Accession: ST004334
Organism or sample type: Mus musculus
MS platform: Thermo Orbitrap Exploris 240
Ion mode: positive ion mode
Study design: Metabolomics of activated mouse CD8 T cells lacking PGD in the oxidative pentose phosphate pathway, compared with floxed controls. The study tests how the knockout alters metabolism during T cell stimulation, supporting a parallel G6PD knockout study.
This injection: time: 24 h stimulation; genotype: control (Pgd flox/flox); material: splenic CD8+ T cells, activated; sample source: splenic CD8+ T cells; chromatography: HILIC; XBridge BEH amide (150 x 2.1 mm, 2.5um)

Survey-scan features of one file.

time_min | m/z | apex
6.85 | 669.206 | 8.1e5
6.87 | 496.340 | 1.0e7
6.87 | 522.356 | 3.0e6
6.87 | 482.325 | 9.3e5
6.87 | 454.293 | 8.1e5
6.90 | 239.149 | 5.9e6
6.90 | 300.202 | 3.1e6
6.90 | 344.228 | 1.9e6
6.90 | 283.175 | 1.7e6
6.90 | 256.175 | 1.5e6
6.90 | 261.131 | 9.2e5
6.90 | 217.105 | 9.0e5
6.92 | 130.159 | 7.7e6
6.96 | 707.077 | 1.2e6
6.97 | 713.067 | 1.2e7
6.97 | 711.070 | 1.0e7
6.97 | 130.159 | 7.4e6
6.97 | 709.074 | 5.0e6
6.99 | 717.060 | 5.4e6
6.99 | 179.040 | 3.5e6
6.99 | 177.044 | 3.4e6
6.99 | 719.058 | 2.3e6
6.99 | 338.050 | 1.9e6
6.99 | 340.047 | 1.5e6
6.99 | 181.038 | 1.1e6
6.99 | 716.062 | 1.1e6
6.99 | 552.060 | 1.0e6
6.99 | 285.047 | 8.5e5
6.99 | 336.053 | 8.4e5
7.01 | 553.059 | 1.0e6
7.01 | 554.057 | 8.9e5
7.06 | 528.180 | 1.5e6
7.27 | 227.125 | 2.9e6
7.30 | 136.048 | 1.1e6
7.41 | 178.123 | 1.5e6
7.88 | 239.149 | 2.6e6
7.90 | 158.154 | 8.1e5
7.95 | 157.133 | 7.8e5
8.04 | 246.170 | 8.0e5
8.20 | 195.123 | 4.4e6
8.20 | 239.149 | 2.9e6
8.22 | 353.116 | 2.0e7
8.22 | 335.106 | 1.7e7
8.22 | 411.170 | 1.5e6
8.22 | 375.099 | 1.3e6
8.22 | 300.202 | 1.2e6
8.22 | 120.081 | 1.1e6
8.22 | 393.159 | 1.1e6
8.22 | 256.175 | 7.7e5
8.25 | 220.118 | 7.5e6
8.25 | 242.100 | 4.3e6
8.29 | 278.171 | 1.5e6
8.34 | 120.081 | 5.0e6
8.34 | 205.097 | 2.6e6
8.36 | 188.070 | 2.0e6
8.41 | 166.086 | 1.0e7
8.41 | 120.081 | 5.1e6
8.47 | 120.081 | 4.3e6
8.51 | 120.081 | 3.9e6
8.55 | 232.154 | 4.7e6
8.55 | 132.102 | 1.0e6
8.68 | 687.215 | 9.5e5
8.72 | 139.123 | 7.8e5
8.74 | 132.102 | 1.3e7
8.78 | 198.087 | 8.8e5
8.82 | 133.105 | 1.1e6
8.83 | 253.037 | 9.5e5
8.88 | 132.102 | 2.2e7
8.92 | 281.074 | 7.9e5
8.92 | 303.056 | 7.7e5
8.95 | 198.087 | 1.8e6
8.96 | 195.123 | 2.7e6
9.02 | 133.105 | 1.0e6
9.21 | 132.102 | 1.8e7
9.35 | 132.102 | 2.2e7
9.35 | 133.105 | 1.5e6
9.49 | 132.102 | 1.4e7
9.49 | 179.035 | 8.9e5
9.55 | 195.123 | 2.3e6
9.55 | 158.118 | 8.0e5
9.57 | 239.149 | 2.0e6
9.57 | 218.139 | 1.8e6
9.59 | 176.139 | 1.5e6
9.61 | 150.058 | 2.7e6
9.67 | 239.149 | 2.1e6
9.71 | 132.102 | 4.2e6
9.81 | 134.118 | 9.0e5
9.85 | 132.102 | 2.3e6
9.85 | 134.118 | 8.5e5
9.90 | 176.139 | 9.1e6
9.95 | 177.143 | 7.9e5
10.03 | 281.074 | 1.1e6
10.03 | 303.056 | 7.8e5
10.09 | 152.032 | 1.5e6
10.18 | 203.053 | 9.3e5
10.23 | 182.081 | 2.5e6
10.23 | 179.035 | 8.3e5
10.26 | 126.022 | 2.3e6
10.35 | 126.022 | 1.0e7
10.41 | 126.022 | 1.3e7
10.41 | 335.106 | 2.1e6
10.51 | 184.072 | 1.2e6
10.51 | 175.071 | 8.7e5
10.52 | 126.022 | 4.7e7
10.52 | 198.025 | 5.4e6
10.52 | 182.081 | 2.4e6
10.52 | 148.004 | 1.0e6
10.52 | 353.084 | 1.0e6
10.54 | 251.037 | 8.4e6
10.54 | 376.051 | 1.9e6
10.54 | 228.098 | 1.7e6
10.54 | 501.066 | 1.2e6
10.54 | 127.025 | 9.7e5
10.55 | 243.101 | 8.4e5
10.57 | 126.022 | 4.2e7
10.79 | 229.154 | 1.1e6
10.97 | 205.068 | 5.0e6
11.01 | 204.123 | 2.6e7
11.05 | 300.201 | 1.2e6
11.06 | 195.123 | 4.0e6
11.08 | 205.067 | 8.7e6
11.17 | 203.053 | 3.6e6
11.17 | 174.123 | 7.7e5
11.30 | 198.097 | 1.1e6
11.34 | 174.123 | 9.8e5
11.46 | 203.052 | 2.9e6
11.51 | 204.134 | 1.2e6
11.63 | 239.149 | 3.0e6
11.63 | 204.134 | 1.7e6
11.67 | 138.053 | 8.6e5
11.70 | 199.044 | 9.5e5
12.00 | 195.123 | 3.9e6
12.04 | 151.096 | 7.7e5
12.18 | 144.982 | 8.6e5
12.26 | 144.982 | 8.5e5
12.47 | 195.122 | 4.1e6
12.47 | 194.102 | 1.1e6
12.47 | 151.096 | 8.0e5
12.52 | 132.066 | 1.7e7
12.54 | 151.096 | 7.8e5
12.57 | 132.068 | 2.1e7
12.61 | 132.069 | 3.0e7
12.64 | 132.072 | 1.9e7
12.64 | 132.069 | 7.9e6
12.66 | 132.073 | 3.8e7
12.68 | 132.074 | 4.1e7
12.68 | 133.080 | 1.9e6
12.76 | 132.075 | 6.0e7
12.76 | 263.146 | 8.7e5
12.78 | 195.123 | 4.6e6
12.83 | 132.074 | 3.6e7
12.86 | 132.069 | 1.9e7
12.86 | 132.071 | 3.3e6
12.86 | 144.982 | 9.1e5
12.91 | 146.092 | 1.3e6
12.91 | 133.069 | 9.3e5
12.91 | 151.096 | 8.2e5
12.91 | 175.108 | 7.7e5
12.93 | 300.202 | 1.6e6
12.93 | 384.089 | 1.2e6
12.95 | 162.112 | 5.3e7
12.95 | 194.102 | 2.0e6
12.95 | 132.102 | 1.1e6
12.95 | 203.139 | 1.1e6
12.97 | 129.066 | 1.5e6
12.97 | 176.092 | 8.6e5
12.99 | 132.066 | 1.8e7
12.99 | 146.093 | 2.0e6
12.99 | 147.076 | 2.0e6
12.99 | 161.092 | 9.2e5
12.99 | 344.228 | 8.6e5
13.01 | 129.066 | 4.3e6
13.01 | 239.149 | 3.6e6
13.01 | 355.011 | 2.8e6
13.01 | 359.007 | 9.7e5
13.03 | 169.058 | 1.3e6
13.03 | 170.092 | 1.2e6
13.07 | 148.060 | 5.2e7
13.09 | 147.076 | 4.3e7
13.09 | 130.050 | 3.4e7
13.09 | 133.061 | 1.4e6
13.15 | 133.061 | 3.1e6
13.15 | 148.079 | 2.2e6
13.15 | 169.058 | 2.1e6
13.17 | 203.114 | 1.9e6
13.20 | 134.045 | 4.0e6
13.24 | 203.114 | 5.2e6
13.26 | 229.155 | 1.3e6
13.29 | 249.986 | 2.3e6
13.29 | 306.075 | 1.8e6
13.29 | 177.033 | 1.1e6
13.29 | 608.089 | 1.0e6
13.35 | 146.118 | 4.9e6
13.37 | 336.087 | 1.9e6
13.37 | 216.063 | 1.6e6
13.37 | 159.076 | 8.8e5
13.37 | 144.982 | 8.7e5
13.37 | 151.096 | 7.6e5
13.40 | 258.110 | 9.7e7
13.40 | 176.103 | 1.8e6
